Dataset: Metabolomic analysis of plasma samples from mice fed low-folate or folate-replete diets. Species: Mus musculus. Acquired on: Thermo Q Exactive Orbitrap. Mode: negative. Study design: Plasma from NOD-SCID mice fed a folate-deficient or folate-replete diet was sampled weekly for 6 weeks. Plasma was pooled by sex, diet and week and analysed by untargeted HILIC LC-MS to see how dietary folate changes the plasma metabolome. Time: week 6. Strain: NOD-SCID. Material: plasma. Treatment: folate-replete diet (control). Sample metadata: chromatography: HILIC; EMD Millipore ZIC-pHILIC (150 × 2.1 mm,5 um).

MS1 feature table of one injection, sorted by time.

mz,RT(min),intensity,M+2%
136.017,2.49,1.1e5,-
130.088,2.49,1.0e5,-
188.003,2.51,6.4e4,-
214.073,2.51,3.9e4,-
74.991,2.53,1.2e5,-
195.067,2.53,4.0e4,-
227.998,2.55,1.0e5,-
93.019,2.55,5.5e4,-
167.083,2.55,4.6e4,-
157.034,2.55,4.1e4,-
171.013,2.57,2.5e5,-
222.027,2.57,7.1e4,-
277.076,2.57,4.6e4,-
167.002,2.57,3.9e4,-
248.974,2.59,9.9e4,-
165.056,2.61,4.1e5,-
187.062,2.61,1.1e5,-
92.022,2.61,7.7e4,-
180.034,2.61,6.3e4,-
147.046,2.61,5.9e4,-
145.087,2.61,3.7e4,-
301.112,2.61,3.6e4,-
212.003,2.63,1.0e5,-
272.884,2.65,5.6e4,-
173.082,2.65,4.1e4,-
93.001,2.65,3.6e4,-
169.835,2.65,3.6e4,-
150.056,2.65,3.6e4,-
202.018,2.67,1.4e5,-
888.571,2.67,3.6e4,-
107.050,2.69,4.6e4,-
213.044,2.71,2.0e5,-
125.900,2.71,1.3e5,-
74.025,2.71,1.1e5,-
181.992,2.71,9.3e4,-
498.290,2.71,5.4e4,-
98.025,2.72,1.2e5,-
148.041,2.72,1.2e5,-
186.023,2.72,4.2e4,-
304.042,2.72,4.0e4,-
194.906,2.74,2.0e5,-
248.006,2.74,9.1e4,-
366.033,2.76,1.5e5,-
204.125,2.76,9.9e4,-
203.083,2.76,4.3e4,-
394.269,2.76,3.5e4,-
112.041,2.78,1.6e5,-
173.987,2.78,1.6e5,-
220.065,2.78,8.5e4,-
205.109,2.78,7.2e4,-
194.943,2.78,4.9e4,-
143.035,2.80,2.5e5,-
242.013,2.80,3.7e4,-
466.309,2.82,3.6e4,-
376.038,2.84,8.7e4,-
226.019,2.84,8.0e4,-
194.050,2.86,1.2e5,-
183.078,2.86,6.4e4,-
241.120,2.88,5.9e4,-
109.030,2.88,4.6e4,-
178.966,2.90,1.3e5,-
204.982,2.90,9.3e4,-
233.104,2.90,5.4e4,-
273.092,2.90,4.8e4,-
242.954,2.90,3.7e4,-
168.990,2.90,3.6e4,-
173.072,2.92,5.6e4,-
108.021,2.92,3.5e4,-
241.956,2.94,5.9e4,-
127.040,2.94,4.1e4,-
206.068,2.94,3.6e4,-
249.089,2.96,1.8e5,-
215.998,2.96,1.3e5,-
279.996,2.98,1.6e5,-
156.067,2.98,1.4e5,-
91.055,2.98,1.1e5,-
429.178,2.98,4.1e4,-
400.199,2.98,3.7e4,-
580.055,2.98,3.7e4,-
178.051,3.00,3.5e5,-
188.093,3.00,1.7e5,-
190.052,3.00,3.7e4,-
183.034,3.02,1.5e5,-
275.097,3.02,1.3e5,-
214.109,3.02,8.5e4,-
98.949,3.02,5.8e4,-
572.069,3.02,5.8e4,-
144.046,3.04,2.8e5,-
244.029,3.04,2.7e5,-
241.084,3.04,9.5e4,-
149.028,3.04,5.9e4,-
275.017,3.06,1.9e5,-
201.114,3.06,1.2e5,-
342.114,3.06,5.0e4,-
137.061,3.06,5.0e4,-
224.093,3.06,3.7e4,-
188.036,3.08,3.4e5,-
275.104,3.08,6.9e4,-
294.136,3.08,6.1e4,-
450.095,3.08,4.2e4,-
192.982,3.10,1.7e5,-
337.040,3.10,4.6e4,-
262.109,3.10,4.6e4,-
198.069,3.10,3.6e4,-
156.997,3.14,1.5e5,-
602.079,3.14,1.3e5,-
419.059,3.14,5.7e4,-
138.020,3.16,3.3e5,-
246.008,3.16,5.3e4,-
196.008,3.16,4.1e4,-
232.029,3.16,3.9e4,-
189.077,3.16,3.5e4,-
263.060,3.18,1.8e5,-
321.148,3.18,1.6e5,-
318.022,3.18,3.7e4,-
151.052,3.20,2.6e5,-
156.046,3.20,1.5e5,-
124.041,3.20,5.6e4,-
218.046,3.22,2.6e5,-
136.864,3.22,1.6e5,-
146.062,3.22,9.4e4,-
604.076,3.22,6.1e4,-
186.114,3.24,4.5e5,-
134.865,3.24,4.4e5,-
125.900,3.24,1.3e5,-
259.046,3.24,1.1e5,-
367.162,3.24,4.2e4,-
114.936,3.26,3.6e5,-
292.768,3.26,4.4e4,-
188.072,3.28,1.0e5,-
118.059,3.28,7.7e4,-
195.034,3.30,2.0e5,-
99.009,3.30,1.4e5,-
501.038,3.30,8.5e4,-
113.036,3.30,7.5e4,-
131.035,3.30,5.4e4,-
632.330,3.30,3.6e4,-
176.039,3.32,3.5e5,-
204.982,3.34,3.2e5,-
229.039,3.34,6.8e4,-
175.025,3.34,4.1e4,-
186.078,3.36,4.3e4,-
202.970,3.36,3.7e4,-
318.033,3.36,3.5e4,-
101.025,3.38,1.5e5,-
188.003,3.38,1.2e5,-
224.049,3.38,6.7e4,-
152.987,3.38,3.8e4,-
211.062,3.40,3.8e4,-
202.048,3.42,6.3e4,-
233.013,3.44,1.6e5,-
413.140,3.44,9.7e4,-
291.091,3.44,7.9e4,-
158.062,3.44,7.9e4,-
325.185,3.44,4.2e4,-
188.057,3.44,4.1e4,-
153.067,3.44,3.7e4,-
298.957,3.44,3.6e4,-
174.056,3.46,1.9e5,-
224.034,3.46,1.2e5,-
158.119,3.46,1.0e5,-
130.067,3.46,8.0e4,-
96.960,3.46,6.3e4,-
227.104,3.46,6.0e4,-
126.056,3.46,5.8e4,-
453.995,3.48,7.2e4,-
376.935,3.48,4.2e4,-
284.089,3.50,8.3e4,-
210.089,3.52,4.0e4,-
231.078,3.54,1.4e5,-
401.158,3.54,1.2e5,-
261.088,3.54,8.0e4,-
152.047,3.54,4.4e4,-
104.072,3.54,4.2e4,-
326.108,3.54,3.5e4,-
183.067,3.56,2.9e5,-
139.077,3.56,5.4e4,-
430.127,3.58,6.8e4,-
282.984,3.58,4.3e4,-
186.057,3.58,3.8e4,-
220.977,3.62,5.4e4,-
227.068,3.64,6.8e4,-
319.133,3.64,5.7e4,-
168.031,3.64,3.7e4,-
180.034,3.66,3.8e5,5
170.997,3.66,3.7e5,-
139.007,3.66,3.7e5,-
425.103,3.66,1.5e5,-
255.089,3.66,8.5e4,-
137.036,3.68,1.8e5,-
343.163,3.68,7.8e4,-
192.034,3.68,4.0e4,-
147.067,3.70,1.6e5,-
264.001,3.70,7.9e4,-
238.076,3.70,7.9e4,-
145.051,3.70,6.8e4,-
237.092,3.70,5.6e4,-
151.007,3.70,3.8e4,-
155.947,3.70,3.6e4,-
169.018,3.72,3.1e5,-
